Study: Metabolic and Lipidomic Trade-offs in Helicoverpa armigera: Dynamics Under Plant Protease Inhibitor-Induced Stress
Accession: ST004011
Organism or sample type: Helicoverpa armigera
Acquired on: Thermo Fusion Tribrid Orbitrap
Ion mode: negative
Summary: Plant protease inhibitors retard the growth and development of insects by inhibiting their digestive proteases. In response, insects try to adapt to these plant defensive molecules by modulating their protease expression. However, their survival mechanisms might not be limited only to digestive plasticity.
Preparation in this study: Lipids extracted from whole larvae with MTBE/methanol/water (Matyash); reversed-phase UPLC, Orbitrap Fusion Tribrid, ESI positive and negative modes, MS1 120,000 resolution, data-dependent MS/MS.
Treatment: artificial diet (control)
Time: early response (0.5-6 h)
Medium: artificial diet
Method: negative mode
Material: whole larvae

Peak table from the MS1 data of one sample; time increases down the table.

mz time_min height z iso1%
688.545 11.03 1.1e4 - -
801.561 11.06 5.1e4 - -
397.369 11.06 4.9e4 1 29
740.456 11.06 2.3e4 1 75
567.501 11.06 1.0e4 - -
837.550 11.09 7.3e4 1 49
200.641 11.09 4.5e4 - -
200.890 11.09 1.9e4 - -
200.767 11.09 1.9e4 - -
828.520 11.12 7.5e4 - -
802.508 11.12 7.3e4 - -
603.464 11.12 1.6e4 - -
639.432 11.15 5.6e4 1 50
200.643 11.15 2.2e4 - -
828.681 11.15 1.8e4 - -
802.660 11.15 1.4e4 - -
799.564 11.15 1.2e4 - -
674.487 11.18 4.4e4 - -
873.556 11.18 3.1e4 - -
861.526 11.18 2.1e4 - -
207.397 11.18 2.0e4 - -
297.171 11.18 1.4e4 - -
200.893 11.18 1.3e4 - -
207.144 11.21 4.6e4 2 13
203.855 11.21 3.6e4 - -
623.490 11.21 2.2e4 - -
713.515 11.21 2.2e4 - -
203.977 11.21 1.8e4 - -
203.983 11.21 1.7e4 - -
802.648 11.21 1.2e4 - -
552.502 11.21 1.1e4 - -
750.586 11.24 7.5e4 - -
768.551 11.24 7.0e4 - -
770.580 11.24 6.0e4 1 44
207.394 11.24 2.6e4 - -
710.514 11.24 1.9e4 1 45
754.523 11.24 1.7e4 - -
828.506 11.27 5.0e4 - -
207.271 11.27 2.6e4 - -
912.539 11.27 2.1e4 1 49
717.579 11.27 1.7e4 - -
582.520 11.27 1.6e4 - -
958.537 11.27 1.3e4 - -
207.148 11.27 1.2e4 - -
673.483 11.30 7.4e4 - -
796.510 11.30 5.7e4 1 77
828.638 11.30 5.5e4 1 58
852.577 11.30 5.0e4 - -
207.147 11.30 2.9e4 - -
860.521 11.30 2.6e4 - -
570.468 11.30 1.3e4 - -
624.493 11.30 1.2e4 - -
796.516 11.33 5.9e4 1 74
886.537 11.33 3.8e4 1 65
889.583 11.33 3.8e4 1 59
775.549 11.33 3.5e4 - -
931.552 11.33 2.0e4 - -
753.515 11.33 1.5e4 - -
779.597 11.33 1.4e4 - -
603.500 11.33 1.2e4 - -
934.652 11.33 1.1e4 - -
858.587 11.33 1.0e4 - -
771.530 11.33 8.6e3 - -
570.511 11.36 7.1e4 1 46
755.544 11.36 6.2e4 1 25
1032.539 11.36 3.4e4 1 65
922.579 11.36 3.3e4 1 57
845.568 11.36 2.9e4 1 44
676.550 11.36 1.8e4 - -
972.724 11.36 1.4e4 - -
889.539 11.36 1.3e4 - -
527.338 11.36 1.1e4 - -
800.592 11.39 6.9e4 1 54
581.516 11.39 5.2e4 - -
690.509 11.39 3.3e4 1 55
874.581 11.39 1.8e4 - -
1006.523 11.39 1.7e4 - -
764.546 11.39 1.6e4 1 64
856.576 11.39 1.2e4 - -
973.740 11.39 1.1e4 - -
954.524 11.39 1.0e4 - -
929.538 11.39 1.0e4 - -
766.503 11.39 8.8e3 - -
829.624 11.42 2.8e4 - -
1182.708 11.42 1.9e4 - -
904.594 11.42 1.1e4 - -
705.557 11.44 2.8e4 1 51
858.547 11.44 2.5e4 - -
971.721 11.44 1.7e4 - -
764.592 11.44 1.4e4 - -
920.489 11.44 1.4e4 - -
781.565 11.44 1.3e4 - -
844.569 11.44 1.2e4 - -
944.488 11.44 1.1e4 - -
767.485 11.47 1.3e4 - -
859.580 11.50 6.7e4 1 52
700.531 11.50 4.0e4 - -
716.563 11.50 3.6e4 - -
860.504 11.50 3.4e4 1 38
692.509 11.50 2.9e4 1 68
582.484 11.50 2.5e4 - -
536.505 11.50 2.2e4 - -
774.482 11.50 1.7e4 - -
716.574 11.50 1.4e4 - -
856.535 11.50 1.3e4 - -
602.494 11.50 1.2e4 - -
566.516 11.50 9.7e3 - -
614.493 11.53 8.1e4 1 43
783.559 11.53 6.0e4 1 53
599.500 11.53 5.9e4 - -
411.385 11.53 4.9e4 1 27
578.516 11.53 4.6e4 1 43
909.556 11.53 3.9e4 1 38
763.552 11.53 3.6e4 1 48
607.531 11.53 3.3e4 - -
699.546 11.53 2.9e4 1 70
718.558 11.53 2.8e4 - -
871.578 11.53 2.2e4 - -
696.488 11.53 2.1e4 - -
822.529 11.53 2.0e4 - -
736.571 11.53 1.8e4 - -
650.500 11.53 1.7e4 - -
644.548 11.53 1.2e4 - -
641.511 11.53 1.2e4 - -
831.541 11.53 1.1e4 - -
742.456 11.56 1.3e4 - -
743.581 11.59 7.8e4 - -
730.559 11.59 3.3e4 - -
743.490 11.59 3.2e4 - -
310.211 11.59 2.1e4 - -
296.232 11.59 8.6e3 - -
802.606 11.62 5.5e4 1 35
533.458 11.65 4.5e4 1 30
826.503 11.65 3.3e4 1 41
868.487 11.65 2.9e4 - -
605.479 11.65 2.6e4 - -
1181.705 11.65 2.4e4 - -
661.505 11.65 2.2e4 1 39
872.499 11.65 1.7e4 1 37
743.479 11.65 1.3e4 - -
651.476 11.65 1.3e4 - -
471.385 11.65 1.2e4 - -
780.518 11.65 1.0e4 - -
719.563 11.65 9.5e3 - -
579.465 11.65 9.2e3 - -
455.102 11.65 8.9e3 - -
836.543 11.68 7.6e4 - -
800.501 11.68 5.8e4 1 57
742.486 11.68 5.1e4 - -
806.544 11.68 1.7e4 - -
904.530 11.68 1.6e4 1 64
726.579 11.68 1.3e4 - -
894.489 11.68 1.2e4 - -
858.588 11.68 8.8e3 - -
946.502 11.71 6.1e4 1 46
667.462 11.71 4.8e4 1 42
574.498 11.71 4.0e4 - -
827.591 11.71 2.5e4 - -
882.592 11.71 2.2e4 - -
812.580 11.71 2.1e4 1 56
891.597 11.71 1.8e4 - -
1014.491 11.71 1.4e4 - -
325.185 11.71 9.7e3 - -
801.575 11.71 8.4e3 - -
763.598 11.74 6.4e4 1 45
861.595 11.74 1.8e4 - -
952.551 11.74 1.7e4 - -
614.537 11.77 4.8e4 1 44
798.528 11.77 4.1e4 1 41
846.547 11.77 3.4e4 1 42
815.565 11.77 2.3e4 - -
316.948 11.77 1.3e4 - -
719.572 11.77 1.0e4 - -
1008.539 11.80 2.8e4 1 62
795.578 11.80 1.7e4 - -
934.534 11.80 8.4e3 - -
798.613 11.83 4.3e4 1 42
805.535 11.83 4.1e4 - -
862.536 11.83 3.3e4 - -
732.575 11.83 3.2e4 1 40
201.144 11.83 2.8e4 - -
873.595 11.83 2.7e4 1 63
786.610 11.83 2.7e4 - -
701.514 11.83 2.5e4 - -
1159.721 11.83 2.3e4 - -
973.736 11.83 1.7e4 - -
201.394 11.83 1.2e4 - -
253.145 11.83 1.0e4 - -
930.524 11.83 9.9e3 - -
953.584 11.83 9.3e3 - -
713.561 11.86 6.4e4 1 38
775.557 11.86 5.9e4 - -
775.566 11.86 5.4e4 - -
885.595 11.86 4.6e4 1 65
580.532 11.86 4.4e4 - -
598.498 11.86 3.3e4 - -
616.509 11.86 3.1e4 1 48
833.554 11.86 2.7e4 - -
775.548 11.86 2.3e4 - -
694.526 11.86 1.9e4 1 62
